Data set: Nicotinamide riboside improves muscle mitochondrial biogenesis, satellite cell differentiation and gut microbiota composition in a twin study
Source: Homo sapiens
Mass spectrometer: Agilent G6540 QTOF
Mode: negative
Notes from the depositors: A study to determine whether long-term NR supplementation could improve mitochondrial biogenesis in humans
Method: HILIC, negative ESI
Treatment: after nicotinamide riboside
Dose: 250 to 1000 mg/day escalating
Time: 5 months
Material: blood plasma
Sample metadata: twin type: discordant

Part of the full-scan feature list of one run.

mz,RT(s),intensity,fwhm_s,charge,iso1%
563.002,32,1.5e3,20,-,-
187.007,32,1.0e4,2,-,-
307.001,32,1.4e3,5,-,-
172.992,33,7.8e3,2,-,-
400.990,33,1.6e3,4,-,-
404.999,33,1.5e3,18,-,-
57.976,34,1.8e3,3,-,-
218.988,34,1.4e3,13,-,-
367.159,35,4.0e4,2,1,19
735.323,35,1.8e4,2,1,46
737.338,35,1.2e4,2,-,-
229.861,35,2.5e3,2,-,-
978.981,35,2.0e3,2,-,-
369.174,35,1.4e4,3,1,17
416.994,35,1.4e3,7,-,-
397.206,36,7.1e3,2,-,-
178.880,36,6.2e3,6,-,-
180.879,37,3.4e3,6,-,-
836.577,38,2.0e3,2,-,-
292.991,38,1.4e3,16,-,-
380.996,38,1.4e3,16,-,-
179.058,39,8.9e3,2,-,-
878.590,39,6.7e3,2,-,-
838.595,39,3.9e3,2,-,-
880.603,39,2.9e3,2,-,-
473.001,39,2.0e3,26,-,-
470.996,39,1.6e3,21,-,-
619.001,39,1.5e3,56,-,-
467.000,39,1.5e3,9,-,-
850.559,40,2.0e4,2,1,47
852.574,40,1.2e4,2,1,46
854.589,40,8.9e3,2,1,55
356.997,40,2.1e3,19,-,-
368.992,40,1.9e3,17,-,-
500.995,40,1.8e3,22,-,-
318.991,40,1.7e3,8,-,-
417.000,40,1.6e3,5,-,-
226.997,40,1.6e3,11,-,-
352.996,40,1.6e3,10,-,-
544.998,40,1.5e3,18,-,-
579.000,40,1.4e3,37,-,-
370.996,40,1.3e3,25,-,-
378.998,40,1.3e3,6,-,-
410.993,40,1.3e3,20,-,-
826.560,40,2.0e4,2,1,45
824.545,40,5.4e3,2,1,45
291.000,40,1.8e3,14,-,-
394.987,40,1.5e3,12,-,-
506.999,40,1.5e3,9,-,-
312.993,40,1.4e3,13,-,-
613.002,40,1.4e3,22,-,-
524.996,40,1.3e3,22,-,-
830.591,41,1.6e4,2,1,45
828.575,41,1.6e4,2,1,48
806.580,41,1.8e3,2,-,-
344.988,41,1.6e3,15,-,-
218.989,41,1.5e3,12,-,-
530.994,41,1.4e3,10,-,-
802.560,41,5.5e4,2,1,46
800.544,41,4.9e3,2,1,50
259.000,41,1.9e3,8,-,-
476.997,41,1.7e3,10,-,-
552.995,41,1.5e3,15,-,-
554.999,41,1.3e3,31,-,-
776.545,42,3.1e3,2,1,44
774.532,42,2.7e3,3,-,-
294.985,42,2.5e3,13,-,-
306.997,42,1.6e3,13,-,-
423.000,42,1.6e3,18,-,-
400.996,42,1.5e3,14,-,-
426.990,42,1.5e3,20,-,-
383.000,42,1.5e3,4,-,-
436.999,42,1.4e3,9,-,-
412.998,42,1.4e3,24,-,-
286.992,42,1.4e3,12,-,-
338.995,42,1.3e3,15,-,-
748.524,43,2.7e3,2,-,-
373.007,43,1.7e3,6,-,-
452.997,43,1.6e3,40,-,-
280.984,43,1.4e3,15,-,-
456.990,43,1.4e3,5,-,-
334.996,43,1.3e3,7,-,-
416.995,44,1.4e3,6,-,-
870.546,45,1.4e3,10,1,53
535.000,45,1.3e3,10,-,-
178.881,45,2.4e3,8,-,-
256.985,45,1.4e3,9,-,-
350.993,46,1.5e3,20,-,-
180.878,46,1.5e3,7,-,-
292.987,46,1.4e3,12,-,-
531.000,46,1.4e3,12,-,-
103.040,46,3.6e3,3,-,-
181.051,47,1.6e3,3,-,-
117.056,48,4.7e3,3,-,-
296.997,48,1.4e3,43,-,-
637.002,49,1.4e3,17,-,-
506.991,49,1.4e3,20,-,-
225.063,51,5.4e3,2,-,-
186.104,51,1.3e3,13,-,-
855.660,52,1.4e3,4,-,-
